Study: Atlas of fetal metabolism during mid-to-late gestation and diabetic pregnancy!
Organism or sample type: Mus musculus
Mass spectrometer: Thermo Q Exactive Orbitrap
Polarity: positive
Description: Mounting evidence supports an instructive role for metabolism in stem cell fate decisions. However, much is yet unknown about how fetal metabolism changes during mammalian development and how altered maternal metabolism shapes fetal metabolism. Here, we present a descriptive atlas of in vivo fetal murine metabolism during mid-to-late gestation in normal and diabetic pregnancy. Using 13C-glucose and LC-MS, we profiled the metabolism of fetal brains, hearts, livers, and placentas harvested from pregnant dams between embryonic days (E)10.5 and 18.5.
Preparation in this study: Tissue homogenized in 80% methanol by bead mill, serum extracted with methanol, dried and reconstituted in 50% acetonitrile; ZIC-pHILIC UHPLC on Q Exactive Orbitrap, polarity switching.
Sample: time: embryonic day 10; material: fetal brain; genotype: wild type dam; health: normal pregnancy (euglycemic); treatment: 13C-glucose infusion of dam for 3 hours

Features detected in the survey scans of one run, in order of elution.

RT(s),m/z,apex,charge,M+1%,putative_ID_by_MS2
82,532.3540,2.2e6,-,-,
82,590.3595,1.6e6,-,-,
82,518.3385,6.2e5,-,-,
85,504.3228,7.6e7,1,30,
85,654.3306,2.0e7,1,36,
85,487.2955,2.0e6,1,27,
85,637.3025,1.4e6,1,31,
85,72.7028,1.2e6,-,-,
85,801.5507,1.0e6,1,50,
85,672.3412,6.1e5,-,-,
85,990.6124,5.4e5,-,-,
85,384.5814,5.0e5,-,-,
85,292.1917,4.8e5,-,-,
85,334.7288,4.7e5,-,-,
85,788.5427,4.2e5,-,-,
85,702.2122,4.2e5,-,-,
85,836.5424,3.6e5,-,-,
85,363.2371,3.5e5,-,-,
85,483.6455,2.8e5,-,-,
88,638.3358,6.1e6,1,37,
88,376.3414,3.0e6,1,23,
88,256.8501,2.1e6,3,56,
88,351.2424,1.7e6,3,62,
88,904.5888,1.4e6,1,50,
88,294.8603,1.3e6,3,46,
88,441.7868,1.3e6,2,52,
88,742.6351,1.1e6,1,55,
88,389.2529,1.0e6,3,89,
88,526.3602,9.2e5,2,53,
88,680.4789,8.6e5,1,49,
88,621.3089,7.2e5,-,-,
88,583.3761,6.7e5,-,-,
88,81.3940,6.4e5,-,-,
88,290.1885,5.9e5,-,-,
88,973.5847,5.2e5,1,66,
88,740.5206,4.6e5,-,-,
88,292.4425,4.4e5,-,-,
88,527.3361,4.4e5,-,-,
88,830.5684,4.3e5,-,-,
88,750.5402,4.3e5,-,-,
88,434.7794,4.1e5,2,56,
88,72.8143,4.0e5,-,-,
88,445.6352,4.0e5,3,77,
88,467.2780,3.8e5,-,-,
88,70.9256,3.5e5,-,-,
88,742.5368,3.5e5,-,-,
88,764.5194,3.4e5,-,-,
88,776.2298,3.4e5,-,-,
88,359.7333,3.0e5,-,-,
88,350.2058,2.8e5,-,-,
90,502.3154,2.4e7,1,35,
90,732.5520,1.2e7,1,43,
90,758.5677,1.0e7,1,50,
90,768.5678,9.2e6,1,48,
90,784.5834,4.8e6,1,52,
90,485.2888,4.2e6,1,35,
90,782.5677,3.7e6,1,55,
90,310.3097,3.6e6,1,23,
90,918.5754,3.5e6,1,60,
90,706.5367,3.4e6,1,48,
90,282.1489,3.1e6,-,-,
90,756.5521,2.8e6,1,46,
90,384.7712,2.6e6,2,42,
90,730.5366,2.6e6,1,49,
90,808.5830,2.4e6,1,53,
90,902.5777,2.2e6,1,44,
90,300.1982,2.1e6,2,32,
90,450.3782,1.9e6,1,26,
90,810.5980,1.8e6,1,57,PC 38:4; C46H84NO8P [M+H]+
90,338.3409,1.7e6,1,23,
90,806.5676,1.7e6,1,50,
90,780.5522,1.1e6,1,40,
90,359.3147,1.1e6,1,24,
90,563.1847,1.0e6,-,-,
90,834.5976,7.2e5,1,39,
90,832.5823,6.4e5,1,57,
90,714.6044,6.4e5,1,52,
90,754.5366,6.1e5,-,-,
90,419.3149,6.0e5,-,-,
90,540.4251,5.8e5,-,-,
90,391.2836,5.4e5,-,-,
90,84.2846,5.2e5,-,-,
90,85.3957,5.0e5,-,-,
90,916.5600,4.6e5,1,62,
90,482.4043,4.5e5,-,-,
90,716.5203,3.9e5,-,-,
90,738.5756,3.9e5,-,-,
90,746.5663,3.7e5,1,71,
90,331.2837,3.7e5,-,-,
90,554.1756,3.3e5,-,-,
90,544.3627,3.0e5,-,-,
90,322.1934,2.9e5,-,-,
90,341.3047,2.9e5,-,-,
90,792.5522,2.8e5,-,-,
90,81.5055,2.7e5,-,-,
93,284.2940,1.6e7,1,20,
93,760.5832,1.3e7,1,45,PC 34:1; C42H82NO8P [M+H]+
93,786.5989,5.1e6,1,47,PC 36:2; C44H84NO8P [M+H]+
93,734.5665,4.9e6,1,45,
93,452.3208,4.1e6,1,24,
93,591.5810,3.1e6,1,42,
93,390.3204,1.8e6,1,24,
93,704.5206,1.7e6,1,44,
93,619.6122,1.5e6,1,55,
93,766.5555,1.3e6,1,46,
93,593.5974,1.1e6,1,48,
93,282.2434,9.7e5,-,-,
93,288.2527,9.6e5,-,-,
93,280.2775,8.6e5,-,-,
93,744.5523,7.0e5,1,42,
93,563.4909,6.9e5,-,-,
93,746.6041,6.9e5,1,44,
93,282.3469,6.9e5,-,-,
93,282.3180,6.7e5,-,-,
93,266.2554,6.6e5,-,-,
93,438.3779,6.3e5,-,-,
93,84.5086,5.9e5,-,-,
93,678.5047,5.7e5,-,-,
93,323.3051,4.9e5,-,-,
93,724.5266,4.6e5,1,62,
93,350.3258,4.5e5,-,-,
93,790.5355,4.4e5,-,-,
93,599.3897,4.4e5,-,-,
93,422.3468,4.3e5,-,-,
93,341.3155,4.3e5,-,-,
93,718.5367,4.2e5,-,-,
93,375.3102,4.2e5,-,-,
93,744.5874,4.0e5,-,-,
93,403.3411,3.8e5,-,-,
93,408.3675,3.8e5,-,-,
93,336.5672,3.6e5,-,-,
93,281.2474,3.3e5,-,-,
93,500.3779,3.2e5,-,-,
93,91.2858,3.1e5,-,-,
93,444.3313,2.9e5,-,-,
93,738.5064,2.7e5,-,-,
96,282.2784,5.5e8,1,20,
96,563.5499,2.7e8,1,40,C36H71N2O2+
96,561.5345,5.9e7,1,39,
96,299.3050,3.2e7,1,19,C18H39N2O+
96,297.2894,2.1e7,1,18,
96,263.2365,4.9e6,1,17,C18H31O+
96,466.1746,1.8e6,1,22,
96,271.2262,1.3e6,-,-,
96,280.3863,1.1e6,-,-,
96,293.1903,9.6e5,2,37,
96,312.3250,8.6e5,-,-,
96,247.2416,7.9e5,-,-,
96,468.1901,7.6e5,-,-,
96,325.3206,6.4e5,-,-,
96,140.8856,5.8e5,-,-,
96,279.1588,5.6e5,-,-,
96,836.6126,5.4e5,1,50,
96,313.2364,5.2e5,-,-,
96,373.2942,5.2e5,-,-,
96,184.1694,5.2e5,-,-,
96,512.5226,4.9e5,-,-,
96,286.2370,4.6e5,-,-,
96,380.3365,4.6e5,-,-,
96,301.3207,4.4e5,-,-,
96,212.2005,4.3e5,-,-,
96,589.5653,4.2e5,-,-,
96,355.2838,3.8e5,-,-,
96,718.5732,3.7e5,-,-,
96,70.0651,3.2e5,-,-,
96,468.3887,3.0e5,-,-,
96,451.1634,2.8e5,-,-,
96,432.2373,2.8e5,-,-,
99,280.2631,1.5e8,1,19,
99,404.2061,4.3e7,1,25,C22H30NO6+
99,537.5345,3.3e7,1,37,C34H69N2O2+
99,256.2630,2.7e7,1,16,
99,387.1794,1.2e7,1,24,
99,298.2734,8.1e6,1,21,
99,278.2476,6.5e6,1,19,
99,559.5189,5.1e6,1,36,
99,282.4045,4.5e6,1,18,
99,243.1825,4.4e6,2,40,
99,535.5189,4.1e6,1,43,
99,282.1568,3.5e6,1,19,
99,282.3296,3.5e6,1,19,
99,387.1923,3.0e6,1,21,
99,563.6933,1.2e6,1,38,
99,703.5738,1.0e6,1,44,
99,70.5689,9.6e5,-,-,
99,668.4623,8.9e5,-,-,
99,267.1221,8.7e5,-,-,
99,245.2260,8.4e5,-,-,
99,763.5923,8.4e5,1,61,
99,282.3038,7.8e5,-,-,
99,384.2949,7.7e5,-,-,
99,485.3578,6.9e5,-,-,
99,379.2471,6.0e5,-,-,
99,269.2106,5.4e5,-,-,
99,564.9152,5.3e5,-,-,
99,362.7581,5.2e5,-,-,
99,295.2737,4.3e5,-,-,
99,302.2320,4.3e5,-,-,
99,336.3102,4.2e5,-,-,
99,273.2896,3.9e5,-,-,
